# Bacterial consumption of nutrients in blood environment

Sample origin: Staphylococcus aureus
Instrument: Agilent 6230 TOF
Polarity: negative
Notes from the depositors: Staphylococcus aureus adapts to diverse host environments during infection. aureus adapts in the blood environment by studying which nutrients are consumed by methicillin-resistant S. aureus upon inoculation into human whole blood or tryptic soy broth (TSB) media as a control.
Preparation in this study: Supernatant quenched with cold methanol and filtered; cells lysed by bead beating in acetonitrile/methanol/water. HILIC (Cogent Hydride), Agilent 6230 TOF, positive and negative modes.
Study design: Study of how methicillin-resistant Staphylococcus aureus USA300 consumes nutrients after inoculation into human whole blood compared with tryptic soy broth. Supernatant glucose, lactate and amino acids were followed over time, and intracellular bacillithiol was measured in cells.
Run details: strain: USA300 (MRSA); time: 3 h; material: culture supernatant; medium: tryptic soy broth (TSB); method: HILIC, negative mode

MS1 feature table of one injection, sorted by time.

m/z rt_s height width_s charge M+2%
810.171 137 2.1e4 10 1 10
453.115 137 1.7e4 6 - -
788.191 137 1.5e4 9 1 -
1006.127 137 1.4e4 10 1 16
514.828 137 1.2e4 25 - -
226.863 137 9.7e3 26 - -
468.156 137 7.5e3 13 - -
596.191 137 7.2e3 17 - -
634.185 137 7.1e3 12 - -
887.977 137 6.9e3 13 - -
1028.101 137 6.5e3 11 - -
98.973 138 1.4e4 73 - -
92.006 139 1.2e4 37 - -
741.117 139 8.3e3 13 1 -
224.864 140 5.1e4 25 - -
621.157 140 3.3e4 15 1 -
907.058 140 1.5e4 11 - -
414.876 140 1.1e4 28 - -
144.974 140 8.9e3 24 - -
839.091 140 7.9e3 16 1 -
809.081 141 4.4e4 10 1 10
1115.948 141 1.5e4 37 1 -
689.124 141 1.3e4 8 - -
711.105 142 2.4e4 10 1 -
1158.989 142 6.6e3 9 - -
428.103 142 6.6e3 7 - -
624.192 143 1.6e4 21 1 -
1027.016 143 1.5e4 13 - -
398.095 143 1.3e4 16 - -
496.073 143 1.3e4 15 - -
439.121 143 1.1e4 15 - -
929.040 143 9.8e3 12 1 -
1124.995 143 9.2e3 12 - -
1056.987 143 6.7e3 17 - -
608.194 144 1.7e4 14 1 -
537.101 144 9.5e3 13 - -
395.191 145 1.5e4 11 1 -
1015.378 145 7.1e3 16 1 -
1135.337 146 1.4e4 14 1 26
1069.144 146 6.5e3 19 - -
